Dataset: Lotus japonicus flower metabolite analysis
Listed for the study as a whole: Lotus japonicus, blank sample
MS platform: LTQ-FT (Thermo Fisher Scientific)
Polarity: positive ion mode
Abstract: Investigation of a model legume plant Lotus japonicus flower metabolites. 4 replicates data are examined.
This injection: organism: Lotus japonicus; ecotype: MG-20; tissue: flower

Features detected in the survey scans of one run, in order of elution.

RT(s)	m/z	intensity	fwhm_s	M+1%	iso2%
1672	420.181	1.1e4	18	-	-
1672	361.187	6.8e3	7	-	-
1674	447.614	5.4e3	6	-	-
1675	800.179	8.9e3	13	-	-
1676	797.207	6.6e3	4	-	-
1682	447.112	1.5e4	19	35	-
1682	1178.302	1.4e4	13	110	-
1682	818.277	1.2e4	19	-	-
1682	800.681	5.7e3	4	-	-
1682	372.260	7.2e3	8	-	-
1683	256.176	5.2e3	6	-	-
1684	250.210	1.6e4	3	-	-
1684	426.599	8.3e3	8	-	-
1685	449.110	7.4e3	8	-	-
1686	772.722	4.3e3	7	-	-
1687	857.172	7.9e3	17	-	-
1688	291.087	1.6e4	10	-	-
1688	456.209	1.0e4	9	-	-
1689	423.180	1.1e4	7	-	-
1689	919.279	5.7e3	11	-	-
1689	294.259	3.4e3	8	-	-
1689	426.598	3.2e3	4	-	-
1693	627.157	2.7e3	5	-	-
1695	285.210	4.5e3	4	-	-
1697	411.163	3.6e3	5	-	-
1700	240.181	1.5e4	3	-	-
1701	409.184	1.0e4	6	-	-
1702	902.259	4.4e3	6	-	-
1703	751.353	1.3e4	7	31	-
1703	756.308	6.4e3	7	-	-
1704	374.145	8.3e3	8	-	-
1706	718.239	1.6e4	9	-	-
1706	749.173	8.7e3	10	-	-
1706	714.729	8.1e3	7	-	-
1706	717.209	7.4e3	6	-	-
1706	294.259	3.1e3	3	-	-
1707	712.254	1.7e4	8	32	-
1707	371.115	1.1e4	13	-	-
1707	733.200	9.2e3	12	-	-
1707	1080.325	7.9e3	8	-	-
1707	721.270	6.8e3	5	-	-
1708	714.226	1.5e4	8	-	-
1708	695.253	1.2e4	6	-	-
1708	887.788	9.4e3	4	-	-
1708	542.210	6.4e3	10	-	-
1708	1096.300	4.4e3	4	-	-
1708	367.604	4.3e3	3	-	-
1709	367.160	7.8e3	11	-	-
1710	250.210	1.2e4	3	-	-
1710	372.260	8.5e3	25	-	-
1713	975.309	7.8e3	6	-	-
1713	980.268	7.5e3	5	-	-
1714	366.084	5.0e3	6	-	-
1715	633.144	9.7e3	6	-	-
1716	902.260	9.8e3	7	52	-
1716	924.240	4.7e3	3	-	-
1719	362.181	5.1e3	8	-	-
1720	420.181	9.4e3	39	-	-
1723	889.265	4.1e3	9	-	-
1724	411.163	3.2e3	10	-	-
1726	416.286	4.2e3	17	-	-
1726	406.244	8.2e3	9	-	-
1726	322.296	1.8e3	8	-	-
1727	346.149	4.3e3	4	-	-
1728	240.180	1.7e4	3	-	-
1731	595.146	4.3e3	10	-	-
1732	787.232	4.8e3	8	-	-
1733	372.259	6.8e3	42	-	-
1733	867.219	8.7e3	9	37	-
1734	611.162	1.0e4	9	28	-
1734	856.291	5.9e3	6	47	-
1734	581.152	3.8e3	7	-	-
1734	294.259	3.0e3	8	-	-
1734	436.342	1.7e3	9	-	-
1734	261.131	1.5e3	8	-	-
1735	595.168	8.7e3	3	-	-
1735	596.151	3.3e3	5	-	-
1735	322.295	1.8e3	6	-	-
1740	570.219	5.3e3	8	-	-
1742	641.173	1.1e4	7	29	-
1742	387.202	5.2e3	11	-	-
1743	521.203	1.3e4	8	-	-
1743	561.196	1.1e4	8	-	-
1743	370.111	5.8e3	9	-	-
1743	392.288	1.9e3	4	-	-
1744	302.124	1.3e4	11	-	-
1744	307.079	6.5e3	8	-	-
1744	348.129	4.9e3	10	-	-
1744	294.259	3.0e3	8	-	-
1745	283.175	5.4e3	4	-	-
1748	250.209	1.1e4	4	-	-
1748	305.158	2.0e3	5	-	-
1751	465.175	1.4e4	12	-	-
1751	781.212	8.5e3	15	-	-
1752	415.255	1.0e4	7	-	-
1754	997.291	1.6e4	2	-	-
1754	439.616	5.9e3	6	-	-
1754	757.286	4.2e3	3	-	-
1755	391.285	7.8e3	55	-	-
1756	437.238	1.5e4	8	-	-
1756	240.181	1.4e4	3	-	-
1757	1216.440	1.5e4	9	54	-
1757	859.255	8.0e3	12	-	-
1758	997.797	4.6e3	3	-	-
1759	841.176	7.7e3	12	-	-
1760	439.114	1.5e4	14	42	-
1761	267.236	6.1e3	75	-	-
1761	1155.816	5.8e3	3	-	-
1762	418.601	8.6e3	6	-	-
1762	1154.307	1.8e4	5	119	-
1762	757.283	6.6e3	3	-	-
1762	388.255	5.4e3	6	-	-
1766	595.169	1.1e4	8	-	-
1767	765.239	3.6e3	3	-	-
1768	803.285	7.9e3	15	-	-
1769	757.285	7.6e3	4	-	-
1769	761.234	6.0e3	3	-	-
1769	784.183	9.7e3	20	-	-
1769	1126.392	7.2e3	3	-	-
1770	353.145	1.1e4	12	-	-
1770	952.261	5.5e3	6	-	-
1774	1130.365	1.0e4	5	-	-
1774	1136.322	3.6e3	4	-	-
1775	730.258	7.9e3	4	-	-
1776	735.214	7.9e3	5	-	-
1776	294.259	2.4e3	4	-	-
1777	557.199	6.8e3	6	-	-
1778	261.131	2.0e3	4	-	-
1781	765.191	5.9e3	5	-	-
1781	556.240	1.6e4	12	26	-
1781	521.203	5.0e3	11	-	-
1782	908.247	9.0e3	9	44	-
1783	388.253	9.8e3	6	-	-
1783	886.265	1.4e4	8	46	-
1783	903.291	6.5e3	7	54	-
1784	700.284	3.3e3	7	-	-
1784	436.343	2.6e3	7	-	-
1785	239.149	1.7e4	4	-	-
1785	238.071	5.2e3	11	-	-
1786	404.156	7.2e3	10	-	-
1786	322.295	2.0e3	7	-	-
1787	460.311	2.7e3	8	-	-
1787	627.137	2.2e3	4	-	-
1788	627.157	1.6e4	8	30	-
1788	859.253	6.9e3	13	53	-
1789	787.232	6.5e3	6	-	-
1790	324.207	1.6e3	12	-	-
1791	379.101	4.2e3	6	-	-
1791	548.198	7.9e3	10	-	-
1792	375.127	1.2e4	5	-	-
1794	481.098	1.5e3	5	-	-
1794	353.145	6.6e3	9	-	-
1795	266.229	1.4e3	5	-	-
1796	432.281	6.0e3	17	-	-
1796	496.240	3.6e3	8	-	-
1798	285.208	1.0e4	3	-	-
1798	239.149	2.2e3	14	-	-
1798	253.221	1.7e3	7	-	-
1799	462.608	2.9e3	5	-	-
1803	391.285	8.8e3	49	-	-
1803	460.218	3.0e3	8	-	-
1804	300.201	1.5e4	6	-	-
1804	344.229	1.3e4	46	-	-
1804	382.171	2.7e3	7	-	-
1806	436.343	2.2e3	19	-	-
1807	253.219	4.8e3	6	-	-
1807	931.273	3.1e3	5	-	-
1807	266.229	1.5e3	5	-	-
1808	372.260	8.3e3	6	-	-
1808	845.236	2.5e3	8	-	-
1809	851.224	9.3e3	8	-	-
1811	422.239	3.8e3	4	-	-
1812	406.244	3.1e3	6	-	-
1812	416.286	1.5e3	5	-	-
1813	570.220	3.8e3	7	-	-
1814	406.208	8.1e3	9	-	-
1815	859.253	7.4e3	5	-	-
1815	295.268	1.2e4	115	-	-
1816	870.305	8.0e3	5	-	-
1816	643.152	4.2e3	3	-	-
1817	301.053	8.9e3	6	-	-
1817	250.210	5.0e3	48	-	-
1819	740.121	1.4e4	6	73	-
1819	980.169	1.4e4	6	-	-
1819	294.260	6.4e3	3	-	-
1820	1220.719	9.0e3	4	-	-
1820	256.176	4.5e3	50	-	-
1820	1458.322	6.7e3	3	-	-
1820	372.260	2.8e3	3	-	-
1820	388.255	2.8e3	3	-	-
1823	484.107	1.1e4	13	-	-
1824	481.070	5.3e3	3	-	-
1829	1459.323	9.5e3	4	-	-
1830	250.210	6.2e3	5	-	-
1831	1006.253	8.0e3	7	-	-
1831	391.285	6.6e3	4	-	-
1831	959.180	6.4e3	8	-	-
1831	1220.720	1.0e4	6	-	-
1832	1220.217	7.7e3	6	-	-
1833	980.168	1.5e4	8	89	-
1833	479.084	1.1e4	19	-	-
1835	500.073	1.3e4	10	-	-
1835	406.244	6.3e3	7	-	-
1835	484.107	3.7e3	4	-	-
1837	504.339	7.9e3	7	-	-
1839	931.219	7.7e3	9	-	-
1839	344.229	7.1e3	25	-	-
1839	289.071	3.3e3	7	-	-
1840	451.124	1.5e4	8	-	-
1840	284.207	1.7e4	20	-	-
1840	468.151	1.0e4	10	-	-
1840	388.255	3.6e3	8	-	-
1841	240.181	4.9e3	16	-	-
1842	328.233	8.6e3	19	-	-
1842	870.308	6.2e3	6	-	-
1845	301.554	2.4e3	3	-	-
1846	843.260	1.6e4	8	46	-
1846	372.259	3.8e3	11	-	-
1846	500.575	7.5e3	5	-	-
1846	985.182	7.2e3	7	-	-
1846	504.084	6.3e3	17	-	-
1846	1015.114	5.7e3	4	-	-
1847	740.622	1.3e4	8	-	-
1848	250.210	1.1e4	4	-	-
1849	484.107	9.3e3	14	-	-
1853	526.158	1.3e4	16	-	-
1853	1006.252	7.1e3	14	-	-
1855	962.154	1.6e4	5	-	-
1855	266.229	2.3e3	4	-	-
1856	527.161	4.8e3	3	-	-
1856	372.261	3.6e3	4	-	-
1858	1220.718	9.3e3	15	-	-
1858	1442.195	8.5e3	5	-	-
1858	740.121	1.7e4	10	76	-
1858	980.168	1.5e4	17	93	-
1858	500.574	8.3e3	3	-	-
1859	981.171	8.7e3	10	-	-
1859	508.059	5.9e3	5	-	-
1859	960.180	2.5e3	3	-	-
1862	301.053	1.1e4	12	-	-
1863	504.083	1.3e4	4	-	-
1863	565.052	6.0e3	6	-	-
1864	266.229	2.1e3	3	-	-
1865	322.296	1.9e3	5	-	-
1867	1075.261	9.9e3	7	52	-
1867	294.259	3.6e3	8	-	-
1867	261.130	6.4e3	2	-	-
1868	757.222	8.8e3	8	-	-
1869	250.209	1.1e4	4	-	-
1869	1097.338	3.6e3	8	-	-
1870	432.282	1.6e3	4	-	-
1873	424.071	4.7e3	6	-	-
1876	329.236	2.8e3	5	-	-
1877	857.236	4.0e3	6	-	-
1879	434.275	3.9e3	5	-	-
1880	829.242	3.2e3	7	-	-
1880	1114.366	2.5e3	5	-	-
1881	727.183	6.1e3	4	-	-
1881	239.149	1.8e3	14	-	-
1882	240.181	1.5e4	3	-	-
1883	294.259	3.4e3	18	-	-
1884	749.158	8.2e3	3	-	-
1885	865.241	5.0e3	8	77	-
1886	843.224	1.1e4	3	-	-
1886	750.196	6.1e3	10	-	-
1887	749.193	1.0e4	15	-	-
1887	424.108	3.2e3	12	-	-
1888	253.220	2.8e3	7	-	-
1890	324.205	5.8e3	2	-	-
1892	239.147	9.5e3	2	-	-
1892	372.260	6.4e3	39	-	-
1893	679.151	5.0e3	12	-	-
1893	484.146	4.3e3	8	-	-
1893	657.145	3.8e3	4	-	-
1893	503.080	2.3e3	5	-	-
1895	239.150	1.2e4	3	-	-
1896	388.255	3.5e3	41	-	-
1899	635.156	2.8e3	4	-	-
1900	657.146	5.0e3	5	-	-
1900	614.170	3.9e3	4	-	-
1901	757.222	2.3e3	6	-	-
1901	630.136	6.4e3	6	-	-
1901	656.221	3.5e3	7	-	-
1902	634.149	1.4e4	8	-	-
1902	1243.301	1.2e4	8	63	-
1903	1238.347	8.3e3	5	75	-
1903	627.157	3.5e3	7	-	-
1903	294.259	2.7e3	5	-	-
1904	328.234	1.7e4	11	-	-
1904	366.084	1.1e4	10	-	-
1904	322.295	2.6e3	3	-	-
1905	695.116	4.2e3	9	-	-
1905	924.281	5.8e3	6	-	-
1907	829.243	8.0e3	7	37	-
1911	520.334	1.2e4	10	-	-
1911	450.159	4.7e3	6	-	-
1912	865.236	8.7e3	5	-	-
1912	388.254	7.8e3	3	-	-
1912	548.365	4.2e3	9	-	-
1913	392.289	2.3e3	4	-	-
1915	482.102	2.5e3	10	-	-
1918	294.259	5.0e3	13	-	-
1921	366.085	1.5e4	12	-	-
1922	1240.303	1.5e4	5	-	-
1923	1238.348	1.5e4	8	67	-
1923	935.215	1.2e4	7	91	-
1923	630.638	7.9e3	6	-	-
1923	613.149	4.5e3	7	-	-
1923	304.097	9.7e3	12	-	-
1924	1244.307	1.6e4	10	-	-
1924	1224.332	8.3e3	6	-	-
1925	841.244	9.0e3	10	-	-
1925	695.116	6.6e3	2	-	-
1927	727.186	4.7e3	4	-	-
1927	1090.329	6.6e3	5	-	-
1927	240.181	6.3e3	9	-	-
1928	1097.244	1.1e4	6	-	-
1929	372.259	6.1e3	3	-	-
1930	1092.290	9.7e3	5	-	-
1931	944.270	1.1e4	13	-	-
1935	549.057	7.8e3	9	-	-
1935	716.128	1.7e4	8	64	-
1935	510.162	1.0e4	11	-	-
1935	482.131	9.2e3	7	-	-
1936	1410.335	1.3e4	7	91	-
1936	293.055	1.1e4	13	-	-
1936	948.180	1.0e4	6	113	-
1936	303.050	9.7e3	5	-	-
1936	484.579	8.3e3	11	-	-
1936	463.089	6.6e3	3	-	-
1936	983.123	6.2e3	9	-	-
1940	344.228	1.4e4	6	-	-
1941	799.234	1.7e4	9	-	-
1941	481.099	4.8e3	10	-	-
1942	352.162	7.4e3	3	-	-
1942	294.259	3.0e3	6	-	-
1944	932.212	7.1e3	6	-	-
1944	937.169	5.6e3	4	-	-
1945	630.249	4.8e3	3	-	-
1945	666.235	1.1e4	9	-	-
1946	240.181	1.4e4	3	-	-
1947	473.070	1.0e4	8	-	-
1947	453.093	8.0e3	8	-	-
1947	276.145	4.0e3	11	-	-
1947	901.172	1.3e4	7	-	-
1947	286.048	4.4e3	8	-	-
1948	918.199	1.3e4	8	44	-
1948	1100.226	5.6e3	7	-	-
1950	1099.224	1.1e4	9	-	-
1950	757.224	3.0e3	3	-	-
1951	240.181	1.5e4	3	-	-
1951	558.097	5.4e3	5	-	-
1952	630.166	6.2e3	12	-	-
1952	871.174	5.1e3	3	-	-
1952	649.121	4.6e3	3	-	-
1952	372.262	8.3e3	2	-	-
1952	1075.264	7.4e3	6	-	-
1952	261.131	2.7e3	3	-	-
1954	374.082	1.0e4	13	-	-
1955	650.144	9.6e3	14	-	-
1955	672.217	6.9e3	13	-	-
1955	829.245	6.6e3	13	-	-
1955	303.050	6.2e3	13	-	-
1956	646.634	5.5e3	5	-	-
1956	646.133	1.5e4	8	-	-
1957	643.209	6.5e3	7	-	-
1957	1275.295	1.5e4	13	61	26
1958	1088.315	1.1e4	7	61	-
1958	1071.286	6.5e3	4	-	-
1958	1093.271	6.2e3	6	-	-
1959	344.230	1.7e4	2	-	-
1961	250.209	1.4e4	3	-	-
1961	467.117	7.4e3	6	-	-
1964	253.220	1.9e3	9	-	-
1965	328.234	1.5e4	35	-	-
1967	492.172	5.3e3	6	-	-
1967	481.098	4.4e3	29	-	-
1967	337.093	2.3e3	4	-	-
1968	475.146	3.3e3	6	-	-
1970	314.087	4.8e3	10	-	-
1972	666.235	5.0e3	9	-	-
1974	512.344	4.8e3	6	-	-
1974	621.183	3.0e3	5	-	-
1975	239.149	2.1e3	6	-	-
1976	644.261	9.8e3	6	-	-
1978	564.360	7.3e3	10	-	-
1978	592.393	2.7e3	4	-	-
1979	302.160	7.3e3	11	-	-
1979	435.260	2.1e3	5	-	-
1979	253.220	1.6e3	11	-	-
1980	280.249	2.8e3	7	-	-
1980	896.285	4.3e3	19	-	-
1981	642.241	8.3e3	9	-	-
1981	392.288	2.1e3	12	-	-
1981	261.131	1.2e3	4	-	-
1982	366.213	1.1e4	9	-	-
1982	371.168	8.1e3	2	-	-
1982	655.189	1.6e4	9	32	-
1982	294.259	3.0e3	18	-	-
1982	922.265	2.5e3	6	-	-
